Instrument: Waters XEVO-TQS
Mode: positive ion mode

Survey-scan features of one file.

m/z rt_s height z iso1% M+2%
209.757 1235 5.4e6 - - -
251.488 1238 5.4e6 - - -
224.734 1242 5.5e6 - - -
199.324 1245 5.9e6 - - -
216.925 1248 5.3e6 - - -
139.287 1251 6.5e6 - - -
310.053 1251 5.5e6 - - -
203.100 1254 5.2e6 - - -
146.712 1257 8.9e6 - - -
154.584 1257 6.5e6 - - -
346.024 1257 6.0e6 - - -
146.968 1261 1.0e7 - - -
122.262 1261 8.5e6 - - -
204.060 1270 8.9e6 - - -
202.908 1270 6.2e6 - - -
202.844 1273 8.1e6 - - -
309.797 1273 6.3e6 - - -
226.206 1276 7.6e6 - - -
146.520 1276 6.5e6 - - -
202.716 1276 5.3e6 - - -
154.840 1279 8.6e6 - - -
200.412 1279 7.2e6 - - -
211.869 1279 7.0e6 - - -
90.131 1279 6.9e6 - - -
227.806 1283 8.1e6 - - -
227.998 1283 7.8e6 - - -
145.240 1286 8.7e6 - - -
199.324 1286 8.2e6 - - -
154.584 1286 7.9e6 - - -
203.996 1286 6.8e6 - - -
203.612 1286 6.4e6 - - -
227.742 1289 7.9e6 - - -
202.780 1289 7.5e6 - - -
146.904 1292 9.6e6 - - -
211.933 1292 7.9e6 - - -
147.096 1295 8.7e6 - - -
210.141 1295 8.6e6 - - -
121.558 1295 7.8e6 - - -
203.036 1295 7.6e6 - - -
186.779 1295 6.9e6 - - -
144.408 1298 8.4e6 - - -
143.063 1298 8.2e6 - - -
101.652 1298 7.3e6 - - -
225.630 1298 7.3e6 - - -
225.950 1302 9.2e6 - - -
186.203 1302 9.0e6 - - -
210.461 1302 6.7e6 - - -
226.078 1305 1.1e7 - - -
146.776 1305 1.0e7 - - -
204.124 1305 9.0e6 - - -
228.062 1305 7.9e6 - - -
202.716 1305 7.6e6 - - -
90.643 1308 1.2e7 - - -
146.840 1308 1.0e7 - - -
203.932 1311 9.0e6 - - -
162.457 1311 8.6e6 - - -
212.061 1311 8.1e6 - - -
154.648 1311 7.5e6 - - -
227.934 1311 7.5e6 - - -
146.584 1314 9.0e6 - - -
311.717 1314 8.7e6 - - -
202.204 1314 8.4e6 - - -
159.641 1314 8.0e6 - - -
102.036 1317 1.1e7 - - -
210.077 1317 1.1e7 - - -
312.037 1317 9.3e6 - - -
203.676 1317 8.5e6 - - -
311.589 1317 7.9e6 - - -
167.321 1321 1.1e7 - - -
101.780 1321 1.0e7 - - -
90.259 1324 1.1e7 - - -
147.032 1324 9.3e6 - - -
227.102 1324 8.6e6 - - -
325.414 1324 7.0e6 - - -
202.140 1327 1.2e7 - - -
90.323 1327 1.0e7 - - -
202.780 1327 9.2e6 - - -
211.869 1327 8.1e6 - - -
309.733 1327 7.9e6 - - -
139.095 1330 1.2e7 - - -
155.032 1330 9.8e6 - - -
121.558 1330 9.2e6 - - -
142.935 1330 8.9e6 - - -
225.822 1333 1.1e7 - - -
102.228 1333 9.2e6 - - -
227.998 1333 8.8e6 - - -
312.101 1333 8.8e6 - - -
311.653 1333 8.6e6 - - -
309.797 1333 7.2e6 - - -
90.451 1336 1.1e7 - - -
101.844 1336 1.1e7 - - -
90.195 1336 9.9e6 - - -
311.781 1336 9.8e6 - - -
104.980 1336 9.2e6 - - -
203.740 1336 8.6e6 - - -
146.648 1340 9.9e6 - - -
154.712 1340 8.7e6 - - -
159.769 1340 8.6e6 - - -
138.519 1340 7.1e6 - - -
81.811 1343 9.6e6 - - -
200.092 1343 9.3e6 - - -
345.960 1343 8.5e6 - - -
154.776 1346 9.7e6 - - -
202.972 1346 9.6e6 - - -
225.886 1346 9.6e6 - - -
169.050 1346 8.7e6 - - -
205.852 1346 8.3e6 - - -
90.707 1349 1.3e7 - - -
122.198 1349 1.2e7 - - -
202.204 1349 1.0e7 - - -
226.910 1349 1.0e7 - - -
209.693 1349 9.8e6 - - -
223.198 1349 9.7e6 - - -
199.772 1349 9.5e6 - - -
203.996 1349 9.0e6 - - -
227.870 1349 8.8e6 - - -
186.843 1349 8.3e6 - - -
203.612 1349 8.1e6 - - -
139.159 1352 1.2e7 - - -
101.972 1352 1.1e7 - - -
226.782 1352 1.0e7 - - -
209.629 1352 9.2e6 - - -
165.273 1352 9.2e6 - - -
144.408 1352 9.1e6 - - -
139.223 1352 7.9e6 - - -
102.100 1355 1.1e7 - - -
202.844 1355 9.5e6 - - -
185.243 1355 9.4e6 - - -
154.840 1359 1.1e7 - - -
90.387 1359 1.0e7 - - -
207.261 1359 9.5e6 - - -
160.025 1359 9.2e6 - - -
227.806 1359 8.1e6 - - -
199.324 1362 1.1e7 - - -
90.579 1362 1.1e7 - - -
200.028 1362 1.0e7 - - -
226.974 1362 9.0e6 - - -
160.089 1362 9.0e6 - - -
204.060 1362 8.2e6 - - -
104.852 1362 7.7e6 - - -
350.632 1365 1.1e7 - - -
101.908 1365 1.0e7 - - -
226.014 1365 9.4e6 - - -
203.036 1365 8.4e6 - - -
90.515 1368 1.2e7 - - -
123.542 1368 1.1e7 - - -
154.904 1368 1.1e7 - - -
350.952 1368 1.0e7 - - -
154.968 1368 1.0e7 - - -
162.521 1371 1.1e7 - - -
225.950 1371 1.1e7 - - -
226.718 1371 1.0e7 - - -
350.504 1371 1.0e7 - - -
98.196 1371 9.7e6 - - -
159.705 1371 9.0e6 - - -
120.150 1371 7.9e6 - - -
142.999 1374 1.2e7 - - -
142.935 1374 1.1e7 - - -
138.583 1374 1.0e7 - - -
142.807 1374 9.9e6 - - -
201.564 1374 9.8e6 - - -
226.654 1374 8.9e6 - - -
168.729 1374 8.3e6 - - -
203.100 1374 8.0e6 - - -
312.037 1378 9.2e6 - - -
200.412 1378 9.0e6 - - -
227.742 1378 8.9e6 - - -
309.861 1378 7.6e6 - - -
208.413 1381 9.9e6 - - -
350.440 1381 9.8e6 - - -
203.868 1381 8.9e6 - - -
280.866 1381 8.6e6 - - -
168.922 1384 8.5e6 - - -
142.743 1390 1.0e7 - - -
159.577 1393 9.0e6 - - -
280.674 1393 9.0e6 - - -
144.024 1393 8.7e6 - - -
324.774 1393 8.4e6 - - -
142.871 1397 1.0e7 - - -
202.972 1397 9.4e6 - - -
159.769 1397 8.5e6 - - -
159.705 1397 8.2e6 - - -
202.844 1397 7.7e6 - - -
280.802 1400 1.1e7 - - -
154.712 1400 1.1e7 - - -
199.708 1400 9.2e6 - - -
186.971 1400 8.2e6 - - -
222.430 1403 1.0e7 - - -
159.897 1406 1.1e7 - - -
305.828 1406 8.9e6 - - -
322.214 1406 8.7e6 - - -
184.347 1409 1.1e7 - - -
210.141 1409 9.4e6 - - -
159.641 1412 9.4e6 - - -
142.679 1412 7.9e6 - - -
305.636 1412 7.8e6 - - -
225.758 1416 1.1e7 - - -
350.568 1416 1.0e7 - - -
154.840 1422 1.0e7 - - -
154.648 1422 9.1e6 - - -
